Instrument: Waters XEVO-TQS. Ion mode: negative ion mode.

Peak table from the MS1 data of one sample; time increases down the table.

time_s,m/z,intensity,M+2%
120,284.310,2.0e6,-
120,171.572,1.5e6,-
120,324.961,1.4e6,-
122,449.725,7.7e6,-
122,478.147,7.4e6,-
122,450.558,7.3e6,-
122,449.789,7.2e6,-
122,146.859,5.9e6,-
122,147.244,4.5e6,-
122,147.308,3.7e6,-
122,479.171,3.5e6,-
122,479.043,3.2e6,-
122,201.086,3.0e6,-
122,99.162,2.5e6,-
122,150.445,2.3e6,-
122,115.296,2.2e6,-
122,98.778,2.0e6,-
122,632.540,1.8e6,-
125,478.467,9.2e6,-
125,449.917,8.6e6,-
125,478.083,7.8e6,-
125,477.955,7.6e6,-
125,146.987,5.1e6,-
125,477.699,4.5e6,-
125,451.134,4.2e6,-
125,213.057,3.1e6,-
125,477.635,2.6e6,-
125,99.034,2.4e6,-
125,124.195,2.1e6,-
125,451.710,1.8e6,-
125,253.390,1.5e6,-
128,450.430,7.4e6,-
128,478.275,7.3e6,-
128,477.827,6.3e6,-
128,450.814,4.7e6,-
128,451.390,4.2e6,-
128,114.592,4.0e6,-
128,283.670,3.7e6,-
128,451.262,3.4e6,-
128,114.464,3.1e6,-
128,212.929,2.7e6,-
128,213.121,2.7e6,-
128,158.896,2.6e6,-
128,284.118,2.1e6,-
128,284.246,2.0e6,-
128,217.475,1.9e6,-
130,449.981,9.2e6,-
130,450.109,8.3e6,-
130,478.019,8.2e6,-
130,478.531,6.1e6,-
130,450.686,5.0e6,-
130,450.942,3.9e6,-
130,478.979,3.5e6,-
130,449.597,3.5e6,-
130,213.185,3.4e6,-
130,115.232,3.2e6,-
130,123.747,2.9e6,-
130,179.639,2.8e6,-
130,212.737,2.7e6,-
130,123.427,2.5e6,-
130,212.609,2.2e6,-
130,479.619,2.2e6,-
130,325.345,1.5e6,-
133,450.366,8.3e6,-
133,114.784,5.5e6,-
133,477.763,5.0e6,-
133,124.067,3.2e6,-
133,124.003,2.4e6,-
133,174.965,1.5e6,-
136,255.630,8.5e6,-
136,256.014,6.6e6,-
136,256.142,4.6e6,-
136,168.755,2.9e6,-
136,125.988,2.8e6,-
136,170.676,2.7e6,-
136,253.197,2.6e6,-
136,170.804,2.1e6,-
136,158.639,1.8e6,-
136,93.016,1.5e6,-
138,197.244,1.1e7,-
138,195.260,9.4e6,-
138,255.886,9.1e6,-
138,255.758,7.1e6,-
138,256.078,6.2e6,-
138,255.822,6.1e6,-
138,136.936,5.4e6,-
138,172.660,4.9e6,-
138,172.916,4.4e6,-
138,170.612,4.3e6,-
138,163.185,4.2e6,-
138,201.662,3.6e6,-
138,168.691,3.2e6,-
138,199.229,3.0e6,-
138,170.932,2.7e6,-
138,170.868,2.5e6,-
138,126.116,2.2e6,-
138,136.040,1.8e6,-
141,162.545,1.1e7,-
141,134.887,1.0e7,-
141,162.929,1.0e7,-
141,161.008,1.0e7,-
141,162.481,1.0e7,-
141,160.816,1.0e7,-
141,160.624,9.6e6,-
141,160.560,9.2e6,-
141,160.688,9.2e6,-
141,255.566,8.6e6,-
141,160.432,8.6e6,-
141,162.673,8.4e6,-
141,161.072,8.4e6,-
141,135.015,8.3e6,-
141,162.993,8.2e6,-
141,163.057,8.0e6,-
141,134.823,7.8e6,-
141,134.951,7.8e6,-
141,160.496,7.7e6,-
141,255.694,7.4e6,-
141,134.631,7.2e6,-
141,162.417,7.2e6,-
141,162.353,6.8e6,-
141,255.950,6.7e6,-
141,164.850,6.4e6,-
141,134.503,6.1e6,-
141,163.121,6.1e6,-
141,134.567,6.0e6,-
141,161.136,6.0e6,-
141,135.143,5.7e6,-
141,160.368,5.3e6,-
141,164.401,4.8e6,-
141,161.200,4.3e6,-
141,160.304,4.1e6,-
141,172.596,4.1e6,-
141,165.170,3.9e6,-
141,136.680,3.8e6,-
141,136.616,3.7e6,-
141,134.311,2.8e6,-
141,180.983,1.8e6,-
143,164.722,1.1e7,-
143,164.978,8.6e6,-
143,164.465,8.5e6,-
143,164.786,8.5e6,-
143,134.695,8.4e6,-
143,164.529,7.9e6,-
143,164.914,7.5e6,-
143,162.289,7.2e6,-
143,164.593,6.9e6,-
143,164.658,6.1e6,-
143,165.042,5.8e6,-
143,330.595,2.8e6,-
143,181.111,2.5e6,-
143,258.383,2.5e6,-
143,330.723,2.1e6,-
146,402.355,3.2e6,-
146,429.945,2.9e6,-
146,198.909,2.7e6,-
146,402.163,2.6e6,-
146,258.895,2.5e6,-
146,199.037,2.3e6,-
146,430.265,1.9e6,-
146,430.329,1.7e6,-
149,198.589,4.4e6,-
149,198.653,3.6e6,-
149,198.845,3.3e6,-
149,198.781,3.1e6,-
149,402.035,2.7e6,-
149,430.137,2.6e6,-
149,404.276,2.6e6,-
149,198.717,2.6e6,-
149,199.101,2.4e6,-
149,402.483,2.4e6,-
149,198.973,2.3e6,-
149,402.227,2.0e6,-
149,401.779,1.9e6,-
149,430.009,1.9e6,-
149,401.715,1.8e6,-
151,432.122,2.3e6,-
151,404.148,1.9e6,-
151,404.468,1.7e6,-
151,403.956,1.7e6,-
151,431.930,1.5e6,-
151,431.994,1.4e6,-
154,429.753,1.8e6,-
157,402.419,2.2e6,-
162,182.712,1.1e7,-
162,162.545,1.1e7,-
162,210.112,1.0e7,-
162,134.951,1.0e7,-
162,162.417,9.8e6,-
162,182.840,9.7e6,-
162,162.929,9.5e6,-
162,162.353,9.3e6,-
162,182.904,9.2e6,-
162,209.920,9.0e6,-
162,182.648,8.7e6,-
162,161.072,8.7e6,-
162,161.008,8.4e6,-
162,135.015,8.3e6,-
162,162.481,8.3e6,-
162,134.759,7.5e6,-
162,134.631,6.6e6,-
